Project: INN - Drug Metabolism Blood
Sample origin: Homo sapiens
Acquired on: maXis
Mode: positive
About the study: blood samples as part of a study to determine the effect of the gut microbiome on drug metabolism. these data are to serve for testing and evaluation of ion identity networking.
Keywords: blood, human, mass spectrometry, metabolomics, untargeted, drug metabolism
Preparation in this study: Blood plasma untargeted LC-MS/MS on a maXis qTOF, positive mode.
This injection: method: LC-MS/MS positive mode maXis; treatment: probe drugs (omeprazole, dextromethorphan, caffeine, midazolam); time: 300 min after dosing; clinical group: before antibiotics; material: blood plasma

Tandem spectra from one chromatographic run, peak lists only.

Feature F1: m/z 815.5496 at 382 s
<pre>
	125.000: 0.076
	153.133: 0.047
	184.074: 1.000
	185.077: 0.117
	410.722: 0.054
	450.846: 0.039
	519.270: 0.059
	561.354: 0.039
	629.359: 0.040
	645.443: 0.066
	657.388: 0.043
	661.428: 0.040
	695.387: 0.054
	773.310: 0.048
	813.344: 0.046
	813.572: 0.048
	813.685: 0.372
	815.559: 0.108
</pre>

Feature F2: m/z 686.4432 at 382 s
<pre>
	196.104: 0.016
	233.149: 0.015
	246.839: 0.016
	271.822: 0.020
	358.817: 0.013
	366.158: 0.018
	610.411: 0.015
	623.780: 0.016
	625.418: 0.037
	647.975: 0.014
	667.517: 0.020
	683.194: 0.020
	683.359: 0.014
	683.553: 0.014
	683.670: 0.015
	684.373: 0.029
	684.536: 0.016
	686.440: 1.000
</pre>

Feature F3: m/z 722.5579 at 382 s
<pre>
	135.117: 0.030
	295.127: 0.024
	355.161: 0.024
	423.136: 0.025
	447.837: 0.024
	581.462: 0.038
	603.435: 0.064
	605.369: 0.023
	607.384: 0.057
	608.414: 0.030
	625.400: 0.025
	663.361: 0.023
	663.461: 0.111
	664.465: 0.095
	685.436: 1.000
	686.362: 0.027
	686.439: 0.224
	722.555: 0.276
</pre>

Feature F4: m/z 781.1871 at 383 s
<pre>
	223.066: 0.090
	281.046: 0.038
	301.064: 0.041
	321.236: 0.064
	355.070: 0.047
	356.070: 0.060
	357.058: 0.055
	371.100: 0.069
	372.104: 0.072
	373.100: 0.103
	430.105: 0.032
	431.084: 0.118
	445.128: 0.051
	447.127: 0.072
	505.131: 0.035
	617.480: 0.041
	627.463: 0.031
	781.191: 1.000
</pre>

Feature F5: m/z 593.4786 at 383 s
<pre>
	105.071: 0.050
	184.146: 0.056
	193.196: 0.053
	268.918: 0.046
	279.235: 0.090
	282.818: 0.048
	299.267: 0.058
	309.329: 0.155
	310.318: 0.105
	317.209: 0.168
	327.339: 0.085
	339.245: 0.170
	343.218: 0.068
	357.250: 0.046
	459.468: 0.053
	478.234: 0.053
	529.495: 0.046
	593.474: 1.000
</pre>

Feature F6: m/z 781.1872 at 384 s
<pre>
	116.109: 0.057
	184.073: 0.100
	285.011: 0.060
	298.082: 0.043
	300.070: 0.056
	355.068: 0.117
	356.073: 0.090
	357.066: 0.045
	358.067: 0.051
	371.100: 0.194
	372.104: 0.173
	373.100: 0.103
	374.095: 0.051
	445.118: 0.078
	446.116: 0.052
	447.117: 0.055
	504.111: 0.060
	781.188: 1.000
</pre>

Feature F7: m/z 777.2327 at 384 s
<pre>
	223.063: 0.428
	267.000: 0.174
	281.052: 0.291
	297.083: 0.154
	299.064: 0.422
	341.018: 0.452
	355.067: 0.913
	356.075: 0.185
	357.066: 0.209
	359.022: 0.222
	361.019: 0.226
	371.100: 1.000
	372.099: 0.320
	429.088: 0.315
	445.119: 0.517
	447.119: 0.156
	503.114: 0.146
	504.116: 0.150
</pre>

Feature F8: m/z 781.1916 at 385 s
<pre>
	113.071: 0.041
	184.069: 0.053
	298.088: 0.040
	299.069: 0.059
	300.056: 0.086
	341.204: 0.037
	343.009: 0.037
	355.071: 0.088
	356.073: 0.055
	371.104: 0.180
	372.101: 0.084
	373.099: 0.048
	431.088: 0.041
	445.107: 0.049
	447.123: 0.151
	505.107: 0.045
	722.584: 0.037
	781.189: 1.000
</pre>

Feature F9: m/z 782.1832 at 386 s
<pre>
	117.066: 0.206
	124.086: 0.155
	184.076: 0.408
	193.123: 0.113
	325.160: 0.104
	353.158: 0.107
	357.082: 0.169
	373.104: 0.175
	445.146: 0.138
	504.987: 0.107
	520.090: 0.118
	579.133: 0.101
	619.494: 0.239
	629.470: 0.149
	663.463: 0.166
	736.393: 0.124
	745.614: 0.104
	782.190: 1.000
</pre>

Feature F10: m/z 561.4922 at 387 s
<pre>
	101.073: 0.061
	125.099: 0.068
	160.126: 0.057
	250.148: 0.057
	276.971: 0.085
	279.195: 0.057
	293.240: 0.078
	311.317: 0.061
	328.334: 0.054
	333.286: 0.073
	351.233: 0.092
	504.484: 0.085
	544.481: 0.061
	559.048: 0.054
	559.396: 0.111
	559.469: 0.350
	559.506: 0.350
	561.485: 1.000
</pre>

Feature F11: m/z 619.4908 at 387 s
<pre>
	209.053: 0.042
	269.995: 0.038
	287.951: 0.045
	339.247: 0.263
	341.204: 0.040
	343.225: 0.171
	344.229: 0.048
	393.969: 0.039
	415.973: 0.039
	455.989: 0.064
	477.363: 0.045
	540.007: 0.243
	558.023: 0.098
	616.574: 0.050
	617.403: 0.102
	617.473: 0.130
	617.563: 0.049
	619.492: 1.000
</pre>

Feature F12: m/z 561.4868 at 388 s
<pre>
	113.099: 0.107
	215.143: 0.110
	225.126: 0.113
	243.960: 0.113
	273.257: 0.119
	281.297: 0.176
	292.228: 0.122
	303.274: 0.113
	327.336: 0.122
	361.343: 0.110
	362.768: 0.113
	373.347: 0.110
	392.967: 0.104
	545.494: 0.104
	559.369: 0.152
	559.447: 0.170
	559.519: 1.000
	561.492: 0.919
</pre>

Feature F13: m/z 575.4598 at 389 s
<pre>
	111.114: 0.106
	137.096: 0.103
	141.090: 0.100
	236.930: 0.118
	268.987: 0.130
	281.248: 0.166
	282.288: 0.130
	294.220: 0.103
	295.223: 0.275
	344.269: 0.139
	385.310: 0.103
	389.381: 0.112
	412.327: 0.106
	433.318: 0.106
	558.457: 0.124
	561.483: 0.193
	573.451: 0.323
	575.464: 1.000
</pre>

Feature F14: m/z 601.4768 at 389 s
<pre>
	81.072: 0.146
	85.093: 0.085
	132.904: 0.096
	226.955: 0.090
	283.261: 0.074
	300.267: 0.093
	302.217: 0.088
	321.240: 0.700
	401.020: 0.085
	417.254: 0.082
	444.773: 0.077
	459.349: 0.593
	460.353: 0.157
	473.375: 0.080
	558.491: 0.093
	598.437: 0.090
	599.456: 0.298
	601.481: 1.000
</pre>

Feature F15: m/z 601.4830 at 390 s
<pre>
	117.961: 0.090
	177.083: 0.085
	279.187: 0.085
	282.254: 0.085
	297.283: 0.103
	303.227: 0.090
	317.210: 0.095
	319.340: 0.090
	321.140: 0.095
	321.240: 0.522
	322.249: 0.139
	459.344: 0.609
	502.466: 0.100
	508.361: 0.105
	531.152: 0.093
	595.724: 0.085
	599.471: 0.291
	601.485: 1.000
</pre>

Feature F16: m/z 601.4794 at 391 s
<pre>
	80.953: 0.040
	95.086: 0.043
	138.908: 0.060
	158.961: 0.060
	242.841: 0.050
	263.006: 0.066
	266.853: 0.037
	303.224: 0.177
	307.002: 0.060
	317.201: 0.056
	321.242: 0.354
	341.784: 0.041
	459.341: 0.130
	555.973: 0.046
	559.495: 0.042
	599.464: 0.159
	599.515: 0.057
	601.480: 1.000
</pre>

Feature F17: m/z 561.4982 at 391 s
<pre>
	135.111: 0.227
	235.166: 0.173
	281.294: 0.168
	296.324: 0.173
	307.268: 0.173
	319.264: 0.205
	335.284: 0.168
	343.279: 0.173
	347.272: 0.173
	349.232: 0.178
	356.352: 0.200
	368.782: 0.243
	410.337: 0.168
	446.425: 0.173
	512.015: 0.162
	559.270: 0.178
	559.413: 0.373
	559.521: 1.000
</pre>

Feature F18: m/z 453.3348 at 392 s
<pre>
	80.947: 0.029
	158.969: 0.052
	166.126: 0.037
	187.035: 0.752
	188.039: 0.036
	189.044: 0.038
	190.905: 0.036
	205.026: 0.039
	221.025: 0.032
	245.841: 0.042
	250.235: 0.035
	316.982: 0.041
	409.004: 0.039
	435.298: 0.029
	445.296: 0.045
	451.236: 0.041
	451.335: 0.051
	453.333: 1.000
</pre>

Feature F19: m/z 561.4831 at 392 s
<pre>
	160.122: 0.064
	165.162: 0.057
	247.908: 0.059
	275.046: 0.072
	282.288: 0.100
	333.280: 0.110
	342.764: 0.076
	372.958: 0.061
	379.296: 0.056
	389.378: 0.054
	394.737: 0.061
	527.417: 0.121
	543.480: 0.108
	544.486: 0.115
	559.384: 0.094
	559.477: 0.078
	559.519: 0.177
	561.489: 1.000
</pre>

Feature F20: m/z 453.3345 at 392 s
<pre>
	80.942: 0.020
	158.965: 0.028
	170.155: 0.018
	171.013: 0.021
	175.199: 0.022
	187.037: 0.848
	188.040: 0.050
	205.047: 0.039
	206.877: 0.017
	215.124: 0.016
	282.823: 0.015
	283.103: 0.020
	285.810: 0.020
	302.134: 0.023
	339.285: 0.025
	431.485: 0.024
	450.469: 0.019
	453.335: 1.000
</pre>

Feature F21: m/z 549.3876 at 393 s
<pre>
	159.079: 0.428
	171.101: 0.597
	171.114: 0.532
	216.189: 0.455
	225.165: 0.455
	236.156: 0.520
	249.177: 0.506
	295.225: 0.377
	298.349: 0.857
	363.375: 0.493
	380.724: 0.597
	431.032: 0.428
	546.000: 0.493
	547.275: 0.480
	547.424: 0.390
	547.498: 1.000
	547.562: 0.493
	549.390: 0.961
</pre>

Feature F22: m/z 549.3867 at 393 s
<pre>
	134.997: 0.396
	191.097: 0.319
	196.866: 0.242
	201.119: 0.275
	226.957: 0.319
	298.346: 1.000
	319.236: 0.330
	321.265: 0.308
	335.241: 0.319
	447.248: 0.275
	479.207: 0.231
	487.458: 0.297
	499.457: 0.527
	523.426: 0.264
	538.909: 0.308
	546.468: 0.681
	547.374: 0.286
	547.444: 0.396
</pre>

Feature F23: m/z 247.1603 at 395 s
<pre>
	80.947: 0.144
	118.968: 0.044
	124.086: 1.000
	125.092: 0.091
	150.958: 0.040
	163.104: 0.055
	187.991: 0.068
	196.886: 0.049
	204.117: 0.053
	206.139: 0.182
	207.978: 0.068
	247.163: 0.188
</pre>

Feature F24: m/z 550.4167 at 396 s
<pre>
	93.071: 0.237
	119.087: 0.698
	132.069: 0.259
	137.096: 0.230
	140.978: 0.302
	144.090: 0.245
	159.114: 0.302
	178.119: 0.302
	211.097: 0.245
	255.171: 0.273
	265.098: 0.237
	346.796: 0.266
	375.278: 0.288
	416.300: 0.252
	547.406: 0.273
	548.152: 0.266
	548.387: 0.245
	550.417: 1.000
</pre>

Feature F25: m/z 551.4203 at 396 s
<pre>
	107.968: 0.309
	147.115: 0.539
	173.131: 0.468
	195.110: 0.349
	211.145: 0.460
	241.188: 0.349
	249.162: 0.365
	253.200: 0.309
	266.210: 0.317
	282.190: 0.381
	298.349: 0.667
	331.242: 0.555
	412.877: 0.325
	458.353: 0.889
	480.420: 0.349
	489.471: 1.000
	501.465: 0.436
	549.355: 0.333
</pre>

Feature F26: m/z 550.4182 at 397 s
<pre>
	119.084: 0.290
	123.115: 0.257
	137.092: 0.225
	145.102: 0.254
	157.101: 0.246
	169.084: 0.159
	173.134: 0.246
	183.115: 0.261
	185.130: 0.156
	190.902: 0.141
	224.158: 0.156
	227.188: 0.156
	259.205: 0.174
	298.336: 0.130
	305.000: 0.149
	340.061: 0.127
	459.358: 0.319
	550.410: 1.000
</pre>

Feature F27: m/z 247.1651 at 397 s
<pre>
	80.948: 0.053
	118.965: 0.103
	124.058: 0.087
	124.086: 1.000
	125.088: 0.199
	189.115: 0.194
	207.147: 0.037
	232.865: 0.062
	235.894: 0.055
	247.168: 0.249
</pre>

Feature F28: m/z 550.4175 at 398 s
<pre>
	81.070: 0.394
	109.098: 0.216
	145.103: 0.205
	147.120: 0.232
	159.115: 0.227
	173.127: 0.254
	190.808: 0.205
	197.130: 0.222
	237.170: 0.259
	238.159: 0.205
	283.205: 0.243
	302.166: 0.211
	344.234: 0.227
	362.789: 0.243
	393.230: 0.265
	459.363: 0.249
	460.367: 0.249
	550.416: 1.000
</pre>

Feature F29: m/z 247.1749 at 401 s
<pre>
	80.944: 0.106
	118.971: 0.047
	124.086: 1.000
	128.960: 0.041
	148.088: 0.072
	163.963: 0.034
	164.960: 0.032
	165.114: 0.160
	189.112: 0.039
	194.869: 0.048
	224.863: 0.047
	245.101: 0.023
	247.176: 0.084
</pre>

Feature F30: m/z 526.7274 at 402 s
<pre>
	107.967: 0.109
	162.055: 0.075
	165.055: 0.103
	190.904: 1.000
	191.902: 0.165
	280.846: 0.078
	285.095: 0.093
	324.805: 0.115
	385.179: 0.093
	481.476: 0.112
	482.651: 0.081
	487.339: 0.090
	488.944: 0.081
	503.108: 0.078
	506.506: 0.109
	509.399: 0.140
	523.474: 0.125
	523.596: 0.159
</pre>
